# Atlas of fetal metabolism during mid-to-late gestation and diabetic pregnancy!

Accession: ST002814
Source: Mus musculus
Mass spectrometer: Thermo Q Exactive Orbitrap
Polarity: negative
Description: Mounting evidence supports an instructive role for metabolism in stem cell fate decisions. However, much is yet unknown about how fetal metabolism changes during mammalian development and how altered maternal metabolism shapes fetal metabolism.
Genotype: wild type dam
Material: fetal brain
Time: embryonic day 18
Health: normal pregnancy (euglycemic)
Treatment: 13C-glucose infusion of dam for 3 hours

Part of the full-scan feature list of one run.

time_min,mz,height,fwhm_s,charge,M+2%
11.44,164.8934,2.5e4,28,-,-
11.44,328.0561,2.3e4,156,-,-
11.44,315.8461,2.3e4,25,-,-
11.44,158.8911,2.1e4,28,-,-
11.44,312.8472,2.0e4,21,-,-
11.44,317.8463,1.6e4,21,-,-
11.44,241.8685,1.5e4,25,-,-
11.44,314.8456,1.4e4,24,-,-
11.44,320.8485,1.3e4,18,-,-
11.44,199.0958,1.1e4,470,-,-
11.44,262.8511,9.8e3,14,-,-
11.44,200.0014,9.7e3,80,-,-
11.49,360.9683,1.0e5,25,-,-
11.49,168.9889,7.7e4,28,-,-
11.49,404.1283,3.2e4,17,-,-
11.49,382.9502,2.3e4,21,-,-
11.49,436.9630,1.7e4,21,-,-
11.55,182.9708,5.5e4,52,-,-
11.55,601.0063,3.8e4,17,-,-
11.55,289.0081,1.8e4,14,-,-
11.55,252.9225,1.8e4,66,-,-
11.55,182.9972,1.7e4,28,-,-
11.62,173.0072,1.8e5,17,-,-
11.62,136.9476,3.8e4,121,-,-
11.62,237.0056,3.2e4,14,-,-
11.62,497.0620,2.6e4,17,-,-
11.62,582.0331,2.2e4,17,-,-
11.62,187.1183,2.0e4,28,-,-
11.62,411.0870,1.5e4,77,-,-
11.62,202.9410,1.4e4,80,-,-
11.62,229.9523,1.3e4,63,-,-
11.62,182.9407,1.2e4,49,-,-
11.67,565.9285,2.8e4,35,-,-
11.67,182.9798,2.5e4,28,-,-
11.67,123.9445,1.6e4,73,-,-
11.73,543.9476,1.6e5,31,1,15
11.73,159.1119,6.4e4,24,-,-
11.73,279.0710,2.1e4,21,-,-
11.73,199.1042,1.5e4,24,-,-
11.73,272.4696,1.4e4,28,-,-
11.78,271.4711,6.7e4,31,2,-
11.78,273.8893,2.3e4,45,-,-
11.78,240.8880,1.5e4,77,-,-
11.78,641.9233,1.2e4,28,-,-
11.78,200.9401,1.0e4,70,-,-
11.78,75.9928,9.3e3,66,-,-
11.84,94.9912,9.4e4,90,-,-
11.84,182.9348,9.0e4,71,-,-
11.84,184.9659,8.6e4,100,-,-
11.84,182.9867,7.7e4,64,-,-
11.84,286.0113,3.1e4,97,-,-
11.84,144.9138,2.0e4,49,-,-
11.84,272.0169,1.8e4,80,-,-
11.84,194.9502,1.6e4,56,-,-
11.84,195.9115,1.6e4,38,-,-
11.84,94.9687,1.5e4,320,-,-
11.84,116.9319,1.1e4,35,-,-
11.84,280.8713,1.1e4,49,-,-
11.84,166.0291,1.1e4,124,-,-
11.90,224.9138,5.9e4,84,-,-
11.90,138.9395,3.0e4,91,-,-
11.90,254.9174,3.0e4,73,-,-
11.90,196.8931,2.4e4,49,-,-
11.90,316.8878,2.0e4,48,-,-
11.90,187.9034,1.7e4,45,-,-
11.90,116.9395,1.6e4,41,-,-
11.90,176.8934,1.3e4,45,-,-
11.90,242.1016,1.1e4,59,-,-
11.90,134.9836,9.4e3,45,-,-
11.95,272.8815,2.2e5,48,-,-
11.95,143.9136,1.9e5,52,-,-
11.95,114.9321,1.2e5,45,-,-
11.95,192.9095,9.8e4,48,-,-
11.95,118.9249,7.3e4,45,-,-
11.95,196.9014,7.0e4,48,-,-
11.95,204.9113,4.6e4,69,-,-
11.95,273.8813,4.3e4,45,-,-
11.95,99.9239,3.6e4,48,-,-
11.95,290.0274,3.0e4,63,-,-
11.95,138.9085,2.8e4,38,-,-
11.95,350.8581,2.5e4,48,-,-
11.95,196.9269,2.3e4,97,-,-
11.95,216.8519,2.1e4,24,-,-
11.95,264.9066,2.1e4,77,-,-
11.95,485.1951,1.8e4,21,-,-
11.95,274.8788,1.8e4,49,-,-
11.95,258.8899,1.7e4,66,-,-
11.95,132.9823,1.7e4,63,-,-
11.95,134.8926,1.4e4,71,-,-
11.95,141.9192,1.1e4,35,-,-
11.95,368.8684,1.0e4,24,-,-
11.95,330.0373,1.0e4,77,-,-
11.95,262.9057,9.8e3,49,-,-
11.95,305.9922,9.5e3,49,-,-
12.02,323.1437,1.1e5,24,1,-
12.02,156.9411,9.3e4,87,-,-
12.02,140.9636,9.1e4,80,1,17
12.02,206.0448,7.8e4,97,-,-
12.02,180.9561,6.1e4,63,1,-
12.02,140.9761,6.0e4,83,-,-
12.02,178.9012,3.2e4,52,-,-
12.02,268.0694,2.5e4,80,-,-
12.02,312.0092,2.4e4,63,-,-
12.02,156.9191,2.3e4,38,-,-
12.02,345.1254,2.2e4,24,-,-
12.02,194.8747,2.0e4,42,-,-
12.02,244.9039,1.7e4,77,-,-
12.02,307.9931,1.5e4,94,-,-
12.02,174.9159,1.5e4,97,-,-
12.02,194.9132,1.3e4,38,-,-
12.02,280.9027,1.2e4,52,-,-
12.02,290.0148,1.2e4,56,-,-
12.02,171.9583,1.1e4,59,-,-
12.02,242.9121,1.1e4,52,-,-
12.02,270.8867,1.0e4,35,-,-
12.02,310.8755,9.5e3,25,-,-
12.02,244.8730,9.3e3,28,-,-
12.08,94.9911,9.6e4,31,-,-
12.08,158.9420,8.0e4,104,-,-
12.08,250.0349,6.7e4,91,-,-
12.08,228.9300,5.2e4,66,-,-
12.08,222.9133,4.9e4,80,-,-
12.08,176.9402,4.5e4,84,-,-
12.08,166.9554,4.4e4,97,-,-
12.08,172.9682,4.2e4,77,-,-
12.08,290.8919,3.4e4,45,-,-
12.08,246.9281,3.4e4,59,-,-
12.08,328.9228,3.4e4,73,-,-
12.08,116.9410,2.6e4,35,-,-
12.08,162.9585,2.2e4,32,-,-
12.08,194.9384,2.1e4,42,-,-
12.08,134.9711,2.1e4,76,-,-
12.08,260.8906,1.8e4,84,-,-
12.08,158.9740,1.8e4,73,-,-
12.08,294.9019,1.7e4,35,-,-
12.08,314.8841,1.6e4,59,-,-
12.08,148.9599,1.6e4,63,-,-
12.08,189.9565,1.4e4,49,-,-
12.08,312.9002,1.4e4,63,-,-
12.08,215.0454,1.3e4,80,-,-
12.08,72.9680,1.3e4,104,-,-
12.08,236.9196,1.3e4,80,-,-
12.08,114.9497,1.2e4,121,-,-
12.08,172.9745,1.2e4,52,-,-
12.08,282.9043,1.2e4,59,-,-
12.08,206.9354,1.2e4,49,-,-
12.08,154.9577,1.1e4,52,-,-
12.08,214.9377,1.1e4,56,-,-
12.08,188.9526,1.0e4,49,-,-
12.08,269.0217,9.9e3,28,-,-
12.08,234.9306,9.2e3,42,-,-
12.08,316.0426,9.2e3,32,-,-
12.13,122.9656,1.6e5,91,-,-
12.13,188.9374,9.3e4,84,-,-
12.13,250.9459,4.9e4,66,-,-
12.13,206.9479,4.0e4,77,-,-
12.13,235.9517,2.9e4,77,-,-
12.13,298.9115,2.5e4,41,-,-
12.13,258.9192,2.1e4,285,-,-
12.13,118.9308,2.1e4,45,-,-
12.13,276.9301,1.9e4,83,-,-
12.13,116.9223,1.6e4,14,-,-
12.13,194.9329,1.4e4,45,-,-
12.13,83.9923,1.0e4,76,-,-
12.19,232.9228,4.1e4,76,-,-
12.19,174.9527,2.7e4,77,-,-
12.19,220.9344,1.9e4,87,-,-
12.25,154.9453,5.5e4,76,-,-
12.25,173.9556,4.0e4,73,-,-
12.25,198.9524,3.9e4,281,-,-
12.25,309.0509,3.1e4,14,-,-
12.25,265.0432,2.6e4,13,-,-
12.25,357.0245,2.3e4,14,-,-
12.25,182.9741,2.1e4,21,-,-
12.31,203.0867,1.4e5,23,-,-
12.31,154.0601,9.1e4,17,-,-
12.31,219.0644,9.0e4,19,-,-
12.31,251.0606,7.2e4,13,-,-
12.31,291.0532,5.8e4,17,-,-
12.31,243.0795,5.3e4,17,-,-
12.31,287.0371,5.2e4,14,-,-
12.31,269.0714,5.1e4,16,-,-
12.31,356.1837,4.9e4,13,-,-
12.31,433.1414,4.6e4,13,-,-
12.31,334.1397,4.3e4,16,-,-
12.31,285.0362,4.2e4,17,-,-
12.31,241.0843,4.0e4,10,-,-
12.31,381.2005,2.5e4,123,-,-
12.31,156.0647,2.1e4,323,-,-
12.31,233.1011,2.1e4,211,-,-
12.31,205.0844,1.8e4,40,-,-
12.31,328.0141,1.5e4,42,-,-
12.31,113.0338,9.8e3,91,-,-
12.36,170.9949,1.6e5,86,-,-
12.36,115.9188,1.6e5,16,-,-
12.36,245.0216,1.1e5,13,-,-
12.36,229.0786,1.1e5,16,-,-
12.36,331.1814,9.6e4,13,-,-
12.36,304.0653,6.0e4,13,-,-
12.36,182.9373,5.9e4,23,-,-
12.36,223.0860,4.4e4,43,-,-
12.36,371.1737,4.4e4,13,-,-
12.36,146.0934,4.3e4,13,-,-
12.36,406.8994,4.0e4,20,-,-
12.36,483.9818,3.9e4,20,-,-
12.36,201.0316,3.8e4,13,-,-
12.36,238.1067,3.3e4,470,-,-
12.36,457.0167,3.2e4,10,-,-
12.36,195.0491,3.0e4,17,-,-
12.36,182.9289,2.9e4,47,-,-
12.36,293.1740,2.6e4,316,-,-
12.36,351.1806,2.5e4,23,-,-
12.36,212.0870,2.4e4,30,-,-
12.36,188.0910,2.1e4,57,-,-
12.36,169.1212,1.4e4,435,-,-
12.36,142.0853,1.2e4,483,-,-
12.41,440.0181,1.7e5,33,-,-
12.41,111.0067,1.5e5,10,-,-
12.41,462.0004,8.0e4,13,-,-
12.41,510.1126,7.4e4,30,1,30
12.41,553.1295,6.1e4,33,-,-
12.41,510.1287,5.1e4,13,-,-
12.41,461.9862,4.4e4,13,-,-
12.41,526.0914,3.6e4,30,-,-
12.41,723.0396,3.2e4,26,-,-
12.41,441.9667,2.4e4,16,-,-
12.41,183.1007,1.3e4,351,-,-
12.41,251.1635,1.1e4,137,-,-
12.41,167.0518,1.1e4,433,-,-
12.47,194.0278,1.9e5,30,-,-
12.47,319.9919,1.4e5,26,-,-
12.47,488.1335,1.3e5,27,1,-
12.47,358.0160,1.2e5,30,-,-
12.47,531.1463,1.1e5,30,1,-
12.47,490.1215,9.2e4,27,-,-
12.47,319.9082,7.6e4,20,-,-
12.47,319.9839,6.6e4,26,-,-
12.47,504.1115,6.5e4,23,-,-
12.47,195.0314,6.2e4,30,-,-
12.47,320.1406,5.8e4,26,-,-
12.47,423.0364,4.9e4,26,-,-
12.47,159.5468,3.4e4,17,-,-
12.47,687.0688,3.2e4,20,-,-
12.47,184.9867,2.6e4,92,-,-
12.47,184.0594,2.5e4,57,-,-
12.47,783.0641,2.4e4,23,-,-
12.47,122.0228,2.4e4,30,-,-
12.47,159.0643,2.3e4,528,-,-
12.47,110.0192,2.2e4,13,-,-
12.47,702.0603,2.2e4,20,-,-
12.47,184.9351,2.0e4,89,-,-
12.47,205.1579,1.6e4,362,-,-
12.47,169.0853,1.6e4,266,-,-
12.47,629.1224,1.5e4,26,-,-
12.47,103.0130,1.5e4,509,-,-
12.47,138.9856,1.4e4,130,-,-
12.52,172.0595,2.1e5,17,-,-
12.52,80.0152,1.6e5,23,-,-
12.52,984.1760,1.6e5,17,1,-
12.52,284.0391,1.4e5,23,-,-
12.52,196.0594,1.1e5,23,-,-
12.52,324.0735,1.1e5,20,-,-
12.52,679.0782,1.0e5,23,1,-
12.52,71.2375,9.6e4,17,-,-
12.52,150.5201,7.5e4,17,-,-
12.52,358.0065,6.4e4,30,-,-
12.52,129.0271,5.7e4,17,-,-
12.52,665.0877,5.6e4,17,-,-
12.52,73.6800,4.9e4,17,-,-
12.52,325.0773,4.8e4,17,-,-
12.52,213.0622,4.2e4,17,-,-
12.52,86.0224,3.7e4,20,-,-
12.52,75.5125,3.3e4,17,-,-
12.52,129.5150,3.1e4,17,-,-
12.52,138.0323,2.8e4,17,-,-
12.52,71.2364,2.3e4,17,-,-
12.52,126.0540,2.2e4,37,-,-
12.52,196.0346,2.0e4,27,-,-
12.52,237.1323,1.9e4,47,-,-
12.52,160.0235,1.9e4,40,-,-
12.52,100.0384,1.8e4,61,-,-
12.52,236.1718,1.7e4,271,-,-
12.52,73.6788,1.6e4,17,-,-
12.52,173.0435,1.5e4,85,-,-
12.52,260.1275,1.5e4,84,-,-
12.52,107.0483,1.4e4,365,-,-
12.52,143.0105,1.3e4,503,-,-
12.52,127.0381,1.3e4,157,-,-
12.52,199.1318,1.2e4,92,-,-
12.58,424.0332,2.1e5,23,1,-
12.58,173.0071,8.6e4,23,-,-
12.58,320.1123,7.4e4,17,-,-
12.58,182.9706,6.5e4,394,-,-
12.58,302.1029,5.9e4,20,-,-
12.58,380.0264,5.5e4,20,-,-
12.58,320.0127,5.3e4,20,-,-
12.58,319.9796,5.2e4,17,-,-
12.58,852.2145,5.0e4,17,1,-
12.58,761.0855,5.0e4,20,-,-
12.58,398.0363,4.5e4,23,-,-
12.58,346.0563,3.7e4,23,-,-
12.58,417.9901,3.7e4,17,-,-
12.58,107.5201,3.6e4,17,-,-
12.58,362.0161,3.3e4,13,-,-
12.58,874.1939,3.1e4,20,-,-
12.58,172.0231,2.2e4,23,-,-
12.58,360.0404,2.2e4,27,-,-
12.58,171.0756,2.0e4,84,-,-
12.58,441.9942,2.0e4,20,-,-
12.58,533.1694,1.9e4,13,-,-
12.58,170.0803,1.8e4,538,-,-
12.58,254.2472,1.6e4,242,-,-
12.58,264.1586,1.5e4,217,-,-
12.58,269.2105,1.5e4,223,-,-
12.63,685.0929,2.0e5,26,1,-
12.63,342.0298,1.1e5,30,1,16
12.63,502.0094,8.9e4,26,1,-
12.63,701.0583,6.7e4,23,-,-
12.63,440.0051,6.2e4,33,-,-
12.63,244.1645,4.3e4,20,-,-
12.63,362.0282,3.7e4,23,-,-
12.63,182.9498,3.2e4,14,-,-
12.63,182.9448,2.8e4,58,-,-
12.63,501.0134,1.9e4,17,-,-
12.63,152.0697,1.9e4,36,-,-
12.63,230.9844,1.7e4,288,-,-
12.63,250.1431,1.6e4,506,-,-
12.63,129.9983,1.4e4,228,-,-
12.63,142.9941,9.9e3,85,-,-
12.69,364.0236,2.2e5,36,1,-
12.69,306.1645,6.1e4,27,-,-
12.69,707.0696,5.5e4,26,1,-
12.69,379.9985,3.5e4,33,-,-
12.69,575.1099,2.2e4,33,-,-
12.69,729.0505,2.1e4,26,-,-
12.69,201.0860,2.0e4,20,-,-
12.69,446.0153,1.9e4,27,-,-
12.69,127.0129,1.6e4,522,-,-
12.69,113.0589,1.6e4,422,-,-
12.69,535.9921,1.6e4,23,-,-
12.69,294.9918,1.0e4,26,-,-
12.75,386.0056,5.3e4,24,-,-
12.75,285.0360,2.0e4,17,-,-
12.75,316.8884,1.3e4,24,-,-
12.75,99.0066,1.0e4,51,-,-
12.80,195.9038,1.5e5,51,-,-
12.80,272.8814,1.1e5,20,-,-
12.80,494.1704,6.2e4,17,-,-
12.80,516.1535,5.7e4,17,-,-
12.80,192.9095,5.4e4,37,-,-
12.80,364.0114,4.4e4,30,-,-
12.80,196.9015,4.3e4,44,-,-
12.80,538.1360,2.9e4,13,-,-
12.80,115.9188,2.7e4,17,-,-
12.80,273.8813,2.6e4,16,-,-
12.80,243.0795,2.1e4,17,-,-
12.80,336.8960,1.8e4,23,-,-
12.80,265.0434,1.6e4,20,-,-
12.80,291.0534,1.6e4,17,-,-
12.80,287.0369,1.5e4,24,-,-
12.80,385.9927,1.5e4,13,-,-
12.80,226.1066,1.3e4,96,-,-
12.80,201.0749,1.3e4,104,-,-
12.80,238.8682,1.1e4,40,-,-
12.80,156.0105,9.4e3,223,-,-
12.86,170.9949,1.1e5,310,-,-
12.86,114.9322,5.3e4,58,-,-
12.86,118.9249,3.1e4,44,-,-
12.86,112.9354,2.9e4,20,-,-
12.86,411.0868,2.1e4,34,-,-
12.86,276.9304,1.9e4,139,-,-
12.86,356.1837,1.8e4,16,-,-
12.86,363.1715,1.8e4,20,-,-
12.86,241.0842,9.6e3,20,-,-
12.91,319.0611,9.1e4,20,-,-
12.91,341.1894,5.7e4,20,-,-
12.91,173.0798,2.9e4,24,-,-
12.91,173.1092,2.2e4,27,-,-
12.91,195.0492,1.6e4,65,-,-
12.97,182.9554,6.1e4,54,-,-
12.97,173.1265,3.9e4,27,-,-
12.97,467.1720,2.2e4,24,-,-
12.97,194.9444,1.6e4,54,-,-
12.97,295.0403,1.5e4,31,-,-
12.97,197.9560,1.1e4,121,-,-
13.03,369.1952,2.1e5,20,1,-
13.03,347.2136,1.4e5,20,1,-
13.03,235.0770,1.2e5,31,1,-
13.03,293.0613,1.0e5,27,-,-
13.03,271.0796,9.1e4,27,-,-
13.03,384.1896,8.4e4,30,1,-
13.03,213.0824,8.1e4,27,-,-
13.03,182.9867,6.8e4,80,-,-
13.03,173.9556,6.7e4,171,1,-
13.03,391.1773,6.5e4,20,1,-
13.03,253.0749,6.2e4,31,-,-
13.03,174.1000,6.1e4,24,-,-
13.03,178.0578,6.1e4,27,-,-
13.03,232.9228,6.1e4,118,-,-
13.03,257.0850,5.9e4,27,-,-
